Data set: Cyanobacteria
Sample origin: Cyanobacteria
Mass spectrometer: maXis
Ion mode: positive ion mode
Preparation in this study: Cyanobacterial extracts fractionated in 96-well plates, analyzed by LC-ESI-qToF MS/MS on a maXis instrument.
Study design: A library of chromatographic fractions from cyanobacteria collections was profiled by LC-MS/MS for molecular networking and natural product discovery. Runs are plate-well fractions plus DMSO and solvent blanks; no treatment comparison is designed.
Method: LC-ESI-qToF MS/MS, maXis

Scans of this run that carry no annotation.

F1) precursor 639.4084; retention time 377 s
m/z,height
207.0777,11
248.0316,10
321.2758,10
327.1668,10
341.1978,10
353.1965,12
355.7072,12
411.1501,10
535.2642,12
639.4042,100

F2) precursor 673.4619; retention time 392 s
m/z,height
229.0820,27
234.1426,18
335.1827,11
353.1990,10
357.1870,9
359.2176,20
360.2185,20
375.2498,100
376.2488,24
377.2503,9

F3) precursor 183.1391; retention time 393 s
m/z,height
97.9721,15
103.0009,8
107.0861,7
110.0450,7
127.0723,7
138.0638,8
139.9902,6
141.9561,7
163.1102,7
183.1388,100

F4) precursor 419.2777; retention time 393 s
m/z,height
137.0205,4
171.0581,5
219.0987,5
293.1402,5
319.2269,17
320.2314,6
335.1947,5
341.2091,8
353.2008,10
419.2773,100

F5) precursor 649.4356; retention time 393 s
m/z,height
207.0986,54
319.2263,6
335.1903,23
336.1901,10
337.2354,100
338.2386,26
353.2003,16
354.1967,6
376.2543,7
507.2943,8

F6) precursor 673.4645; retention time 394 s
m/z,height
229.0798,10
234.1527,8
341.2072,11
357.1459,12
359.2162,31
364.2809,11
375.2497,100
376.2532,38
377.2543,8
671.3008,9

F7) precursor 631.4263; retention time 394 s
m/z,height
207.0967,10
319.2248,100
320.2269,35
332.2250,7
333.2092,6
335.1914,13
337.2333,15
353.1888,5
376.2469,7
377.2834,7

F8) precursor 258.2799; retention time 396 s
m/z,height
119.0931,12
159.0541,12
198.0319,10
200.0197,11
215.2090,10
216.1032,11
231.0448,11
235.1252,11
256.2681,29
258.2790,100

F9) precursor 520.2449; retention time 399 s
m/z,height
165.0958,11
172.9921,8
190.1220,8
211.0855,9
352.0374,8
359.2279,9
371.2267,9
433.2071,9
517.3699,20
520.2449,100

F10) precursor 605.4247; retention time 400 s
m/z,height
132.0897,11
220.0495,11
256.1767,10
307.1934,13
317.2004,10
347.9572,10
383.9842,10
556.9477,12
603.3998,14
605.4180,100

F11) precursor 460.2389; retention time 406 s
m/z,height
146.0683,29
147.0703,17
219.0924,14
268.9688,11
337.1581,100
338.1632,24
350.1665,12
428.0462,13
442.3354,15
460.2356,71

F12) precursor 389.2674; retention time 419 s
m/z,height
221.1186,8
234.0916,6
262.1810,7
302.2084,13
309.2039,35
329.0917,6
350.2148,6
387.2504,8
387.2812,7
389.2661,100

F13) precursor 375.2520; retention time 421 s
m/z,height
106.9502,4
223.1396,5
275.0471,5
297.1001,5
305.2043,4
331.1852,4
357.1270,4
373.2209,5
373.2800,7
375.2514,100

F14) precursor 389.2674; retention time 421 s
m/z,height
129.0722,8
149.0224,7
183.0186,10
289.2528,8
309.2050,16
323.1653,8
356.1349,9
386.1050,8
387.2444,19
389.2656,100

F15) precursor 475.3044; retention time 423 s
m/z,height
149.0589,61
161.9863,50
200.8591,66
316.6588,66
355.1067,49
379.1799,52
380.2308,61
444.1798,100
444.2290,59
473.3414,58

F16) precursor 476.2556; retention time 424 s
m/z,height
225.2256,6
278.2093,6
310.2221,5
355.0990,5
355.2570,5
406.2579,5
408.2550,6
444.2014,5
473.3461,9
476.2524,100

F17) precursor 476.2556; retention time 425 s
m/z,height
133.0683,4
163.0733,6
184.8012,5
221.0990,4
278.2080,6
402.9991,5
434.4018,5
473.3344,6
474.3424,7
476.2527,100

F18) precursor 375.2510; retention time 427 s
m/z,height
145.0984,8
188.1082,11
209.1935,9
246.2543,10
305.2122,9
317.9100,9
337.3022,9
365.4411,10
373.2801,10
375.2506,100

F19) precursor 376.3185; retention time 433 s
m/z,height
220.9423,3
235.1341,3
240.0883,5
243.9427,4
277.0774,3
279.1926,4
333.6708,4
338.2156,4
369.2479,4
376.3185,100

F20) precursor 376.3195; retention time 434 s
m/z,height
177.8292,1
282.2328,1
301.1536,2
313.2088,1
345.4089,1
372.6981,2
374.1748,1
374.2392,2
374.3063,1
376.3182,100

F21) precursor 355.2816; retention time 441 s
m/z,height
194.0033,6
220.9377,10
297.1214,6
302.1819,6
305.1818,7
313.8786,6
325.1117,7
353.2733,9
353.3272,10
355.2824,100

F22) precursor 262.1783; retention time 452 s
m/z,height
135.1151,9
149.0690,8
189.1201,9
190.1091,9
225.2111,8
228.1595,11
235.0829,8
237.2083,8
250.1554,8
262.1780,100

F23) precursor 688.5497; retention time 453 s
m/z,height
180.9774,9
262.1785,61
319.2249,46
320.2308,18
321.2481,17
358.1595,9
376.3613,11
392.3131,100
393.3177,52
565.3414,9

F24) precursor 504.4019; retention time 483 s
m/z,height
166.0902,7
168.0322,7
226.9465,7
252.2021,8
368.9007,7
437.2321,7
501.3423,14
501.3815,10
502.3828,20
504.4037,100

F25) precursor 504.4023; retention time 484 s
m/z,height
121.1031,6
209.1105,8
279.1855,6
367.2476,7
463.3098,6
488.3687,8
501.3344,14
501.3785,12
502.3755,19
504.4039,100

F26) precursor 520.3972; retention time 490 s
m/z,height
166.0925,11
222.1106,13
306.2058,15
320.2155,13
381.2572,10
404.2749,10
494.0490,10
496.2676,9
502.3882,13
520.3987,100

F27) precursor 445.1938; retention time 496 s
m/z,height
187.1520,7
197.2210,7
301.1764,7
376.3138,10
409.3010,7
427.7798,9
430.3273,7
442.2829,8
443.3398,12
445.1928,100

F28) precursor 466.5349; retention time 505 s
m/z,height
190.0927,7
242.2869,13
253.1095,10
257.1022,8
257.2362,8
270.3156,8
326.1530,7
328.9799,7
399.1857,7
466.5359,100

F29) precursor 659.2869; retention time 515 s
m/z,height
189.1279,5
227.2011,6
256.7893,5
332.0663,6
339.2863,100
340.2896,52
525.1786,7
592.2457,7
657.3630,7
659.2877,19

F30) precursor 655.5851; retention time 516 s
m/z,height
158.9663,2
277.1141,3
336.2389,3
339.2855,100
340.2901,34
341.2933,7
399.2297,2
487.3001,3
504.4049,3
641.3691,3
